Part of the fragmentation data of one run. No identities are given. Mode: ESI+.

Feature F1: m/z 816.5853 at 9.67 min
Dominant, over 30%: m/z 184.062
Intermediate, 5 to 30%: m/z 86.079, 104.089, 123.064, 146.966, 184.093, 185.065, 317.914, 339.244, 353.020, 508.413, 551.504, 757.520, 759.540, 760.527, 761.559, 812.606, 814.604

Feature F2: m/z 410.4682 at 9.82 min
Dominant, over 30%: m/z 410.468
Intermediate, 5 to 30%: m/z 80.927, 95.944, 110.088, 119.068, 146.986, 158.171, 176.054, 199.120, 202.127, 203.191, 213.079, 216.910, 219.132, 240.133, 312.152, 323.135, 339.998

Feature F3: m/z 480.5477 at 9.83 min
Dominant, over 30%: m/z 480.545
Intermediate, 5 to 30%: m/z 82.055, 111.063, 133.070, 151.108, 155.001, 165.078, 176.976, 184.876, 186.091, 196.102, 226.949, 242.267, 242.842, 256.289, 337.167, 338.106, 476.209

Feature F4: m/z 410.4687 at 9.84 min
Dominant, over 30%: m/z 410.466
Intermediate, 5 to 30%: m/z 79.894, 89.039, 109.085, 121.083, 125.039, 125.059, 140.053, 151.993, 158.183, 189.097, 206.083, 243.270, 270.092, 279.138, 327.210, 365.172, 408.086

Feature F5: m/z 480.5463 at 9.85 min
Dominant, over 30%: m/z 480.548
Intermediate, 5 to 30%: m/z 98.965, 104.000, 107.041, 140.056, 212.030, 227.210, 228.260, 256.292, 256.722, 263.248, 282.275, 326.351, 340.724, 378.183, 403.158, 465.241, 476.868

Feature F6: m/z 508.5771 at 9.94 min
Dominant, over 30%: m/z 508.577
Intermediate, 5 to 30%: m/z 85.080, 109.083, 125.019, 172.036, 187.142, 190.966, 275.199, 280.814, 282.315, 284.298, 301.096, 311.286, 319.130, 361.175, 392.099, 393.947, 465.370

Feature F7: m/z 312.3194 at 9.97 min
Dominant, over 30%: m/z 184.877, 312.318
Intermediate, 5 to 30%: m/z 79.034, 84.101, 105.014, 109.066, 123.082, 130.107, 136.071, 168.028, 184.070, 201.150, 213.106, 230.132, 254.133, 268.321, 271.105, 298.185

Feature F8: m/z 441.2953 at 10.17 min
Dominant, over 30%: m/z 441.294
Intermediate, 5 to 30%: m/z 90.959, 107.068, 107.948, 127.080, 170.996, 184.197, 184.876, 189.067, 224.078, 270.109, 313.171, 315.150, 316.154, 317.195, 324.147, 370.369, 439.270

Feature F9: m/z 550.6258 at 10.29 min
Dominant, over 30%: m/z 550.623
Intermediate, 5 to 30%: m/z 89.042, 90.957, 124.074, 130.151, 133.063, 136.061, 181.075, 216.913, 218.909, 231.065, 271.112, 273.977, 284.035, 293.913, 371.103, 498.226, 506.308

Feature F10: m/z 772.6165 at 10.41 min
Dominant, over 30%: m/z 184.060
Intermediate, 5 to 30%: m/z 146.965, 163.999, 164.996, 185.063, 194.997, 207.989, 208.967, 229.237, 265.252, 284.910, 309.691, 403.190, 587.545, 693.997, 710.557, 770.504, 772.620

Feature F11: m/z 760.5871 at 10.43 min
Dominant, over 30%: m/z 184.062
Intermediate, 5 to 30%: m/z 104.087, 133.070, 146.964, 278.090, 290.864, 338.172, 353.207, 415.048, 417.258, 420.886, 489.321, 524.386, 547.636, 562.605, 643.508, 644.558, 760.586

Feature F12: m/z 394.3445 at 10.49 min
Dominant, over 30%: m/z 134.080, 394.343
Intermediate, 5 to 30%: m/z 90.963, 106.048, 124.922, 128.129, 134.104, 135.090, 169.030, 184.878, 216.940, 251.163, 259.044, 288.117, 313.196, 317.128, 323.252, 325.265

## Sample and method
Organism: Homo sapiens
Acquired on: maXis
Sample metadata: material: sputum; method: C18 reversed-phase, positive ESI, maXis qTOF
Title: Cross Sectional CF Sputum Samples
